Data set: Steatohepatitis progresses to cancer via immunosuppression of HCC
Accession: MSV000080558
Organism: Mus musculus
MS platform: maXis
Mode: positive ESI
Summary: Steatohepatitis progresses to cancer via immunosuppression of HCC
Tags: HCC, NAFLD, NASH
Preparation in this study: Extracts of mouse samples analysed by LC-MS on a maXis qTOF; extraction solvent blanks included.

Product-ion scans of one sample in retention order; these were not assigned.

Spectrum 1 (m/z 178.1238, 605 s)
178.1249 [999]; 156.9818 [65]; 155.9700 [62]; 149.0147 [112]; 136.0608 [38]; 119.0474 [266]

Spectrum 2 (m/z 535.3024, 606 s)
535.3026 [999]; 533.3790 [127]; 533.3315 [105]; 532.3781 [93]; 532.2749 [142]; 517.3934 [83]; 502.7688 [68]; 501.4026 [75]; 467.1093 [44]; 465.3107 [63]; 398.3718 [51]; 379.1964 [44]; 300.2969 [92]; 297.1340 [49]; 283.2851 [46]; 282.2816 [54]; 272.1044 [46]; 263.1177 [53]; 257.2293 [44]; 221.1099 [59]; 201.1620 [61]; 169.9839 [44]; 169.1276 [47]; 159.0989 [51]; 113.0979 [47]; 91.0533 [63]; 90.0533 [51]; 86.0974 [58]

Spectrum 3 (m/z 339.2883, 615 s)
339.2848 [999]; 337.3093 [92]; 337.2724 [341]; 337.2381 [81]; 337.1910 [48]; 337.1013 [59]; 337.0757 [48]; 303.3124 [70]; 293.1589 [48]; 268.0544 [51]; 263.0744 [48]; 257.0610 [51]; 255.1259 [73]; 236.2062 [64]; 235.0428 [37]; 230.1457 [46]; 221.1557 [57]; 216.0351 [35]; 214.1114 [46]; 211.1022 [51]; 206.1375 [68]; 206.0707 [53]; 140.0003 [55]; 129.0912 [42]; 125.1279 [68]; 97.1028 [46]

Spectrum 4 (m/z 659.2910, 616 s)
659.2896 [999]; 657.5149 [27]; 657.4656 [66]; 657.4173 [30]; 656.4572 [18]; 655.4818 [26]; 639.4540 [21]; 597.3837 [21]; 479.3574 [19]; 455.3797 [18]; 411.3424 [40]; 401.1933 [21]; 395.2659 [18]; 351.1941 [34]; 350.2271 [19]; 346.2165 [28]; 345.2368 [32]; 345.2037 [72]; 345.1704 [21]; 340.2919 [82]; 339.2859 [129]; 284.2512 [32]; 279.1935 [23]; 218.1543 [22]; 201.1598 [23]; 172.0661 [18]; 166.0955 [19]; 95.0886 [19]

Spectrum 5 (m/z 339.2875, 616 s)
339.2907 [999]; 337.2797 [179]; 337.2066 [52]; 330.7856 [130]; 330.1961 [123]; 299.0496 [130]; 259.1385 [56]; 255.8852 [71]; 229.0357 [67]; 219.0546 [75]; 179.1033 [130]; 169.0298 [86]; 106.0688 [127]; 97.1005 [48]

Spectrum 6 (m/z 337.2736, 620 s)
337.2716 [999]; 335.2991 [46]; 335.2281 [46]; 335.1599 [62]; 334.7596 [39]; 333.2184 [53]; 330.7998 [60]; 320.2688 [67]; 313.2113 [109]; 304.2490 [58]; 295.2060 [67]; 291.1845 [46]; 279.1534 [102]; 279.1254 [42]; 277.0871 [69]; 276.0767 [39]; 259.1551 [42]; 257.2548 [39]; 253.9428 [60]; 242.1972 [35]; 225.0777 [76]; 222.1805 [60]; 210.1058 [49]; 203.0228 [42]; 195.1410 [60]; 179.0103 [51]; 135.0961 [55]; 110.0696 [44]

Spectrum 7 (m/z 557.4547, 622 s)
557.4565 [69]; 555.3776 [59]; 554.2605 [45]; 302.2151 [149]; 301.2123 [999]

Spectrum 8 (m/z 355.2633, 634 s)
355.2617 [999]; 353.2771 [232]; 353.2208 [17]; 353.1849 [20]; 353.1257 [16]; 351.1902 [12]; 337.3033 [14]; 337.2784 [15]; 307.1032 [16]; 283.2632 [12]; 266.9970 [12]; 265.2451 [13]; 265.2229 [14]; 247.2410 [18]; 200.1140 [18]; 167.1461 [17]; 165.1266 [11]; 161.1364 [19]; 153.1227 [18]; 152.9941 [13]; 147.0875 [24]; 140.9762 [15]; 127.9494 [23]; 123.0414 [9]; 109.1002 [18]

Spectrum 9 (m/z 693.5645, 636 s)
693.5655 [999]; 691.5093 [293]; 691.3789 [28]; 690.4976 [50]; 690.4179 [35]; 679.5636 [22]; 651.4092 [23]; 612.4448 [23]; 604.5049 [19]; 556.5276 [19]; 550.4678 [20]; 499.7146 [19]; 470.3397 [19]; 413.2319 [21]; 382.3264 [20]; 354.2817 [20]; 353.1759 [19]; 350.2111 [21]; 337.2582 [20]; 314.2838 [21]; 313.2656 [19]; 299.2623 [20]; 285.2483 [36]; 277.2167 [22]; 250.1614 [19]; 247.1773 [19]; 195.1150 [24]; 187.0056 [25]

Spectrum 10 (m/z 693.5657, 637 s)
693.5623 [999]; 691.5115 [211]; 691.4143 [35]; 691.3621 [20]; 690.5980 [15]; 690.4928 [71]; 690.4202 [45]; 655.8347 [24]; 601.4860 [19]; 552.3612 [15]; 406.7352 [15]; 387.3011 [15]; 381.2881 [15]; 377.2661 [15]; 366.1439 [20]; 365.1739 [16]; 353.2673 [27]; 352.2579 [16]; 320.2278 [17]; 313.2644 [18]; 299.2658 [14]; 280.2298 [20]; 206.8095 [16]; 201.1689 [18]; 184.0732 [18]; 133.1016 [15]; 100.9836 [16]; 85.0806 [16]

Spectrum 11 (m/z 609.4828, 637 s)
607.4499 [137]; 607.4139 [118]; 606.5433 [51]; 606.4508 [170]; 606.3860 [50]; 540.2581 [40]; 368.2518 [49]; 328.2301 [194]; 327.2288 [999]; 277.2192 [57]; 255.2892 [46]; 184.0803 [158]

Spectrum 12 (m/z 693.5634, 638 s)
693.5635 [999]; 691.5103 [238]; 691.4009 [19]; 690.4951 [54]; 690.3654 [25]; 665.4787 [20]; 627.0761 [26]; 551.0391 [21]; 531.3158 [19]; 493.3150 [19]; 418.2757 [19]; 381.3050 [60]; 357.2377 [17]; 353.2666 [19]; 340.2267 [19]; 337.2364 [21]; 335.2296 [17]; 332.2907 [17]; 299.2513 [27]; 282.2841 [27]; 280.2434 [20]; 279.2076 [25]; 263.0972 [17]; 252.0821 [21]; 203.0224 [20]; 199.0398 [38]; 156.8131 [21]; 90.9729 [16]

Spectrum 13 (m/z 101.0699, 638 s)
101.0709 [999]; 88.0240 [82]

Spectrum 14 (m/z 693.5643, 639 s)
693.5627 [999]; 691.5124 [388]; 691.4154 [60]; 690.5145 [61]; 690.4777 [59]; 689.5003 [30]; 675.4277 [36]; 575.2349 [34]; 400.3131 [29]; 381.3052 [89]; 366.1411 [51]; 356.2653 [31]; 353.2614 [58]; 350.3835 [27]; 341.3049 [39]; 339.1825 [27]; 335.2217 [51]; 263.2376 [27]; 257.2130 [27]; 245.1288 [29]; 231.1336 [34]; 199.0293 [48]; 196.2056 [25]; 194.1284 [34]; 187.0025 [30]; 184.0740 [71]; 174.9939 [27]; 166.1211 [26]

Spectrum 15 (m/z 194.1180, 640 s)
194.1203 [999]; 154.0441 [91]; 151.1003 [79]; 150.0795 [99]; 135.0452 [153]

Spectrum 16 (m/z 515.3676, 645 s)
515.3727 [999]; 513.6765 [31]; 513.3553 [651]; 478.3979 [30]; 476.3403 [42]; 468.3484 [27]; 453.3098 [31]; 444.2870 [38]; 353.1851 [28]; 327.2217 [27]; 307.2717 [34]; 296.1773 [34]; 291.2305 [30]; 290.1808 [28]; 284.2129 [27]; 262.1626 [36]; 253.0926 [33]; 252.1895 [29]; 241.1713 [27]; 188.1155 [29]; 182.0635 [30]; 173.0520 [28]; 135.0826 [28]; 125.0986 [27]; 123.0797 [33]

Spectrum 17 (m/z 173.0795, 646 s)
173.0787 [999]; 154.9654 [83]; 153.9647 [103]; 147.0907 [103]; 130.0574 [91]; 114.0487 [115]

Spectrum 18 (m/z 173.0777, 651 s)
173.0796 [999]; 151.9335 [98]; 140.9697 [134]; 132.9633 [54]; 130.0619 [105]

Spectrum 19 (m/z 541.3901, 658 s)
541.3852 [999]; 539.3682 [369]; 539.3044 [86]; 538.3791 [128]; 501.3354 [89]; 496.7523 [81]; 482.2653 [81]; 449.3766 [71]; 447.2939 [73]; 438.2716 [89]; 431.0320 [102]; 423.3242 [128]; 415.3765 [86]; 302.2063 [73]; 300.2905 [254]; 299.3037 [68]; 298.2779 [78]; 283.9483 [76]; 282.2785 [149]; 246.1566 [65]; 235.1489 [110]; 233.1502 [78]; 219.1365 [110]; 206.1001 [76]; 180.1046 [97]; 177.0987 [78]; 163.1451 [99]; 145.1025 [76]

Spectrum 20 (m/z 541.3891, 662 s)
541.3867 [999]; 539.4081 [166]; 539.3652 [77]; 539.3202 [42]; 539.2731 [47]; 538.6765 [79]; 538.4417 [45]; 474.6769 [39]; 472.7891 [35]; 379.2257 [35]; 330.2135 [38]; 308.2056 [35]; 300.2788 [55]; 291.1853 [34]; 282.2882 [39]; 279.2362 [44]; 277.2196 [33]; 262.1553 [40]; 252.2688 [39]; 214.1501 [38]; 204.0954 [55]; 185.1382 [40]; 184.0966 [34]; 180.1102 [33]; 177.0016 [34]; 168.1441 [47]; 166.1026 [47]; 121.0619 [33]

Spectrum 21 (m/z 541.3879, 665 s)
541.3893 [999]; 539.4418 [50]; 539.3704 [210]; 539.3290 [59]; 539.2354 [33]; 539.0074 [88]; 538.6608 [45]; 525.4022 [74]; 521.4598 [35]; 521.4265 [32]; 492.3111 [41]; 483.2780 [35]; 415.3346 [35]; 406.7634 [33]; 320.2314 [55]; 305.0982 [32]; 300.2999 [32]; 283.2868 [70]; 262.1663 [45]; 234.1164 [59]; 223.0963 [40]; 204.0872 [41]; 195.0976 [31]; 190.1315 [34]; 125.0947 [33]; 121.0765 [56]; 105.0694 [32]; 104.8591 [38]

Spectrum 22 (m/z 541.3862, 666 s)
541.3869 [999]; 539.8479 [29]; 539.6708 [35]; 539.3683 [104]; 538.3665 [94]; 523.3783 [44]; 522.3937 [41]; 521.4302 [34]; 520.4055 [30]; 512.0265 [39]; 508.1874 [31]; 464.7231 [31]; 461.6956 [38]; 440.3984 [39]; 325.0873 [29]; 318.2140 [39]; 302.2175 [39]; 290.1826 [47]; 283.2788 [52]; 282.2814 [74]; 267.2172 [39]; 264.1481 [31]; 262.0513 [44]; 233.1192 [34]; 232.1034 [29]; 190.1335 [39]; 180.1122 [38]; 115.1144 [38]

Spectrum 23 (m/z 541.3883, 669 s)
541.3865 [999]; 539.3590 [85]; 539.0181 [48]; 525.3831 [70]; 523.4605 [27]; 523.3142 [37]; 521.4363 [37]; 521.3450 [29]; 520.4128 [28]; 520.2722 [26]; 512.3614 [27]; 499.2767 [33]; 424.3304 [35]; 367.3318 [26]; 360.2254 [31]; 355.1907 [30]; 302.2141 [31]; 300.2908 [63]; 290.1856 [59]; 282.0410 [31]; 225.0219 [37]; 191.1066 [38]; 176.0234 [24]; 163.9893 [40]; 133.1013 [35]; 104.0487 [40]; 81.0540 [27]; 80.9440 [34]

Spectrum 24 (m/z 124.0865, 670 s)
124.0871 [999]; 83.0595 [19]

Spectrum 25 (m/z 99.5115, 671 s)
97.0225 [895]; 97.0119 [999]; 91.0057 [999]

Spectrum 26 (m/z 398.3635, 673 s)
398.3690 [500]; 396.2233 [50]; 394.7094 [41]; 384.3293 [52]; 381.2598 [52]; 379.3204 [50]; 377.2728 [52]; 355.2178 [88]; 353.3658 [41]; 352.3612 [136]; 285.0864 [59]; 250.1795 [54]; 250.0446 [50]; 221.1239 [45]; 219.0155 [59]; 207.2121 [45]; 184.0746 [43]; 179.1091 [50]; 176.0739 [57]; 142.9756 [77]; 133.0877 [50]; 132.1008 [999]; 99.1178 [41]; 86.0950 [444]

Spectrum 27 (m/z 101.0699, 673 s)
101.0702 [999]; 98.0043 [158]; 89.9998 [85]; 89.0023 [263]; 88.0231 [90]

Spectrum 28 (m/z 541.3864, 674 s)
541.3856 [999]; 539.3801 [93]; 538.4077 [45]; 526.4056 [34]; 494.3660 [26]; 468.3739 [32]; 454.1540 [29]; 446.4270 [26]; 375.8024 [30]; 373.7970 [25]; 373.2903 [56]; 327.2602 [27]; 309.2683 [36]; 302.3007 [25]; 290.1867 [41]; 282.2930 [38]; 265.1751 [26]; 261.2101 [27]; 234.1086 [53]; 230.9232 [27]; 205.1997 [31]; 197.0885 [37]; 190.1324 [30]; 183.1158 [25]; 175.1081 [37]; 167.0661 [27]; 134.1037 [32]; 105.0300 [25]

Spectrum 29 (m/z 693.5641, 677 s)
693.5640 [999]; 691.5916 [23]; 691.4844 [72]; 691.4191 [39]; 690.5080 [57]; 645.7624 [18]; 640.5192 [18]; 550.5342 [23]; 523.4780 [17]; 399.7581 [17]; 391.2888 [39]; 374.2801 [25]; 373.2713 [54]; 367.3159 [42]; 356.2651 [46]; 355.2633 [220]; 353.2617 [61]; 351.2553 [19]; 284.2623 [17]; 283.2617 [28]; 279.2264 [18]; 261.2025 [17]; 257.0370 [20]; 239.1841 [18]; 234.1308 [17]; 212.0741 [17]; 151.1121 [17]; 115.0387 [16]

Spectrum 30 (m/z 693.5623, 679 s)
693.5615 [999]; 691.5139 [84]; 691.4142 [54]; 690.5359 [37]; 655.5650 [19]; 503.3701 [20]; 413.1995 [19]; 391.2953 [37]; 374.2784 [37]; 373.2793 [34]; 367.3177 [21]; 357.2762 [42]; 355.2667 [165]; 353.2757 [26]; 341.2601 [22]; 283.2633 [59]; 273.2019 [20]; 261.1924 [21]; 237.1278 [19]; 231.1218 [21]; 213.1855 [23]; 213.1653 [23]; 160.1279 [24]; 149.1317 [27]; 145.0953 [19]; 135.1159 [26]; 124.0392 [21]; 97.0975 [19]

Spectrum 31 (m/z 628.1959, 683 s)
626.4413 [193]; 625.4808 [86]; 625.3819 [100]; 446.1150 [111]; 445.1462 [150]; 445.1129 [169]; 429.0931 [124]; 389.1263 [126]; 373.0975 [184]; 372.1017 [197]; 371.1035 [999]; 361.0395 [96]; 359.0377 [105]; 357.0742 [190]; 356.0694 [146]; 355.0694 [905]; 299.0590 [422]; 298.0861 [105]; 297.0859 [105]; 285.0097 [552]; 281.0540 [130]; 267.0022 [107]; 225.0419 [490]; 223.0651 [807]; 207.0370 [150]; 191.0091 [92]; 167.0520 [184]; 149.0467 [107]

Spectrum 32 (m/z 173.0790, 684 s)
173.0787 [999]; 151.9676 [83]; 130.0676 [230]; 113.0299 [90]; 103.0494 [86]

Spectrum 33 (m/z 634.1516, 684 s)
634.1494 [999]; 632.5106 [272]; 632.4121 [91]; 631.4988 [100]; 631.4313 [100]; 631.3830 [248]; 630.4357 [127]; 617.4803 [79]; 616.4961 [120]; 615.4543 [93]; 448.1104 [98]; 447.1288 [125]; 446.1251 [86]; 375.1018 [114]; 374.1028 [127]; 373.1014 [100]; 363.0222 [98]; 362.0314 [79]; 358.0687 [95]; 337.1640 [76]; 336.1519 [125]; 335.1623 [244]; 300.0631 [86]; 261.2184 [81]; 223.0605 [86]; 148.0065 [97]; 109.1014 [83]; 81.0665 [105]

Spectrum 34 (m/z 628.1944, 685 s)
626.4917 [57]; 625.4734 [83]; 591.4107 [58]; 446.1245 [107]; 445.1158 [192]; 429.0895 [139]; 373.0980 [175]; 372.1014 [309]; 371.1028 [999]; 359.0305 [112]; 358.0832 [68]; 357.0670 [153]; 356.0719 [246]; 355.0714 [687]; 299.0618 [561]; 297.0823 [191]; 287.0169 [59]; 285.0102 [287]; 283.0339 [55]; 281.0549 [103]; 268.9960 [60]; 267.0026 [186]; 227.0418 [79]; 226.0433 [60]; 225.0462 [342]; 224.0661 [141]; 223.0651 [638]; 207.0321 [164]

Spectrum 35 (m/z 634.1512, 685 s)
634.1511 [999]; 632.4990 [154]; 632.3881 [176]; 631.4916 [170]; 631.4464 [204]; 631.3933 [144]; 617.5116 [89]; 615.4695 [94]; 470.3646 [86]; 375.0889 [84]; 374.1030 [112]; 373.1049 [89]; 371.1079 [82]; 358.0654 [81]; 357.0683 [118]; 337.1569 [89]; 320.2631 [99]; 302.0661 [100]; 300.0802 [78]; 299.0833 [95]; 250.9844 [95]; 227.0360 [145]; 226.0427 [78]; 225.0594 [103]; 207.0270 [79]; 199.0043 [74]; 189.0104 [97]; 119.0862 [79]

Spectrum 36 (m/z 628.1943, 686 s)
626.4760 [104]; 625.4807 [111]; 447.1139 [117]; 446.1183 [130]; 445.1295 [219]; 429.0970 [78]; 373.0964 [162]; 372.0998 [359]; 371.1006 [999]; 360.0253 [108]; 359.0255 [190]; 356.0716 [303]; 355.0685 [694]; 341.0279 [86]; 303.0293 [100]; 299.0641 [610]; 298.0828 [116]; 297.0863 [200]; 285.0105 [395]; 281.0517 [273]; 268.9792 [134]; 226.0461 [80]; 225.0440 [407]; 224.0627 [171]; 223.0641 [742]; 207.0361 [103]; 167.0566 [98]; 149.0440 [91]

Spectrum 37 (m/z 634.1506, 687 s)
634.1440 [999]; 632.5152 [224]; 632.4467 [203]; 631.4807 [167]; 631.4331 [192]; 631.3964 [284]; 541.4469 [117]; 515.4835 [135]; 472.7538 [109]; 375.0913 [109]; 374.0966 [299]; 373.1002 [120]; 358.0738 [143]; 357.0689 [297]; 356.0638 [125]; 337.1524 [127]; 335.1490 [206]; 285.0079 [172]; 283.0538 [117]; 225.0610 [174]; 213.0063 [112]; 194.9931 [154]; 189.0059 [143]; 185.1564 [172]; 167.0857 [104]; 153.1263 [104]; 145.1065 [107]; 109.0984 [198]

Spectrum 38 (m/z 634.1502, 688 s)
634.1504 [999]; 632.5047 [235]; 632.3912 [163]; 632.2825 [68]; 631.4548 [147]; 631.3774 [183]; 630.4382 [103]; 616.4893 [103]; 613.4622 [84]; 601.5217 [97]; 600.5193 [79]; 598.4555 [70]; 582.2888 [77]; 461.3885 [86]; 449.1358 [71]; 373.1034 [81]; 358.0616 [143]; 336.1600 [77]; 335.1555 [235]; 299.0533 [81]; 279.2352 [73]; 229.1417 [73]; 223.0692 [70]; 202.1296 [117]; 191.0314 [73]; 185.0114 [79]; 174.9921 [70]; 109.0987 [95]

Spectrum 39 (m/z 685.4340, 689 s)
685.4357 [999]; 683.6814 [48]; 683.6442 [92]; 683.4816 [97]; 683.4349 [67]; 682.6324 [105]; 682.4727 [119]; 664.6157 [56]; 632.9562 [54]; 599.4708 [60]; 506.3793 [51]; 404.8677 [62]; 398.2663 [51]; 367.2660 [48]; 327.1007 [54]; 325.3667 [64]; 313.2769 [99]; 301.2956 [48]; 280.2681 [68]; 269.9082 [52]; 221.1644 [48]; 209.1293 [48]; 194.1992 [46]; 185.1571 [57]; 184.0705 [49]; 137.1388 [56]; 135.1158 [48]; 101.0986 [56]

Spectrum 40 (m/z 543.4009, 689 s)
543.4046 [999]; 541.5417 [54]; 541.3826 [536]; 540.5189 [49]; 540.3329 [106]; 540.3021 [70]; 537.5104 [62]; 536.5233 [63]; 518.6088 [45]; 424.2589 [44]; 396.8478 [67]; 330.2485 [49]; 314.2862 [67]; 277.2428 [47]; 270.2851 [52]; 265.2492 [71]; 264.2668 [71]; 262.9511 [47]; 235.7680 [52]; 234.0861 [123]; 225.0374 [45]; 211.2058 [44]; 144.0622 [81]; 139.1522 [52]; 138.0548 [54]; 135.1176 [45]; 123.0803 [49]; 107.0443 [45]

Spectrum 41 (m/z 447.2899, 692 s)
447.2861 [999]; 445.3434 [112]; 431.0808 [59]; 429.8192 [68]; 429.3697 [213]; 387.3577 [103]; 355.2203 [59]; 335.2412 [62]; 312.7633 [57]; 284.8112 [64]; 281.1233 [53]; 276.9540 [55]; 237.1503 [51]; 229.1581 [62]; 191.1452 [51]; 191.1100 [101]; 187.0379 [757]; 179.1065 [114]; 179.0646 [51]; 169.0858 [132]; 165.0898 [132]; 151.0798 [75]; 149.0912 [51]; 147.1118 [66]; 135.0832 [62]; 133.1054 [57]; 125.0627 [62]; 93.0645 [59]

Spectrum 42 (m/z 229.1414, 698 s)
229.1425 [999]; 227.2183 [102]; 219.9929 [74]; 213.1115 [92]; 204.9881 [111]; 189.1132 [102]; 184.8843 [83]; 177.0237 [153]; 169.1001 [116]; 119.9742 [83]; 114.9822 [97]; 80.9477 [79]

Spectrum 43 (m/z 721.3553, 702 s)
721.3572 [999]; 719.5753 [255]; 719.5396 [223]; 719.4478 [88]; 719.4020 [50]; 718.4882 [88]; 718.4410 [105]; 718.3998 [59]; 717.5279 [102]; 698.4837 [55]; 685.4404 [439]; 683.5391 [58]; 618.3860 [50]; 600.4113 [50]; 597.3301 [47]; 496.3335 [47]; 452.3866 [62]; 383.1522 [47]; 329.2427 [79]; 313.2755 [80]; 308.3016 [64]; 299.2536 [61]; 283.2816 [58]; 254.2378 [52]; 214.1334 [52]; 184.0766 [257]; 165.0945 [52]; 102.0922 [46]

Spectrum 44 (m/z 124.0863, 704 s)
124.0868 [999]; 116.9723 [14]; 96.1082 [11]; 83.0583 [16]

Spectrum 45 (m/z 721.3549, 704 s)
721.3502 [987]; 719.5809 [323]; 719.3533 [131]; 718.5700 [165]; 718.5163 [137]; 717.7252 [91]; 717.5322 [107]; 717.4865 [94]; 688.4216 [91]; 686.4574 [122]; 685.4351 [999]; 665.5103 [100]; 587.2884 [91]; 529.3381 [88]; 500.3767 [107]; 472.3215 [85]; 401.2860 [85]; 361.2732 [94]; 332.8412 [85]; 313.2706 [140]; 313.0464 [104]; 282.2802 [116]; 249.1835 [91]; 189.0863 [97]; 184.0753 [463]; 162.0461 [85]; 140.0733 [91]; 133.0993 [104]

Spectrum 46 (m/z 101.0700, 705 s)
101.0699 [999]; 98.0093 [63]

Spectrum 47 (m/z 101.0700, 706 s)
101.0707 [999]; 98.0087 [179]

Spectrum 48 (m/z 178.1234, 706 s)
178.1271 [999]; 160.9660 [71]; 149.0977 [77]; 122.0428 [71]; 121.0645 [74]; 119.0467 [111]

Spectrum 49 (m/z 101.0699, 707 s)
101.0707 [999]; 98.0057 [48]; 89.0011 [144]; 79.9943 [72]

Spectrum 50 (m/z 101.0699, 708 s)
101.0708 [999]; 98.0036 [73]; 90.9984 [99]; 89.9993 [59]; 89.0013 [73]

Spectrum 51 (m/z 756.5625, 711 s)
756.5623 [999]; 754.5679 [88]; 754.4003 [37]; 753.5461 [31]; 753.4581 [40]; 751.6972 [25]; 747.1161 [24]; 738.4814 [24]; 727.7767 [25]; 679.4866 [27]; 632.4352 [25]; 601.4629 [27]; 580.8073 [24]; 545.3830 [33]; 525.3688 [27]; 503.3493 [29]; 433.2484 [25]; 380.0287 [28]; 377.1878 [31]; 353.0092 [23]; 283.0966 [31]; 251.0888 [25]; 195.0031 [33]; 184.8748 [26]; 184.0741 [155]; 180.0091 [23]; 155.1071 [23]; 117.0908 [24]
